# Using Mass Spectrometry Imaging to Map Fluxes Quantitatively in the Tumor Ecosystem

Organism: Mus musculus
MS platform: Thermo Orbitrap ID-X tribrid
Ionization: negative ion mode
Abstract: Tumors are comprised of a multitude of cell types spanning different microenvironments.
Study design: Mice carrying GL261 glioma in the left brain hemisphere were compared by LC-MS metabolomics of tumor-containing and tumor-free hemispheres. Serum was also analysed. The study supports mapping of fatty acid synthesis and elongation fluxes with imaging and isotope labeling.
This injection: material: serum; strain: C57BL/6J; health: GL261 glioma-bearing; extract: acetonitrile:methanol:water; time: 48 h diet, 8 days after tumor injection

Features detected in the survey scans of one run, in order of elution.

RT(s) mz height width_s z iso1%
98 318.980 1.6e4 12 - -
98 298.943 1.4e4 16 - -
98 98.956 1.4e4 14 - -
98 483.321 1.3e4 12 - -
98 185.082 1.2e4 26 - -
98 473.284 1.0e4 16 - -
98 147.066 9.4e3 20 - -
98 362.970 7.6e3 20 - -
98 150.056 6.9e3 14 - -
98 248.974 6.4e3 14 - -
98 198.954 6.0e3 33 - -
98 227.093 5.8e3 20 - -
98 131.990 5.7e3 18 - -
98 407.192 5.4e3 14 - -
98 239.142 5.3e3 24 - -
98 484.245 5.1e3 12 - -
98 248.581 5.0e3 18 - -
98 620.293 4.3e3 32 - -
98 297.246 4.1e3 12 - -
100 586.364 1.4e5 18 - -
100 293.176 7.1e4 28 1 22
100 591.382 6.3e4 18 - -
100 527.290 3.8e4 20 1 48
100 600.412 3.6e4 22 - -
100 182.990 3.3e4 26 - -
100 632.340 3.0e4 20 - -
100 480.310 2.3e4 14 1 34
100 437.268 2.3e4 14 1 26
100 116.929 1.8e4 20 - -
100 265.148 1.3e4 20 - -
100 99.926 9.4e3 12 - -
100 257.176 7.5e3 10 - -
100 466.293 5.5e3 12 - -
100 92.072 5.1e3 24 - -
100 92.065 5.0e3 12 - -
102 607.337 1.2e5 18 1 34
102 589.375 1.0e5 18 - -
102 590.378 7.8e4 16 - -
102 606.333 6.3e4 16 - -
102 592.385 5.3e4 18 - -
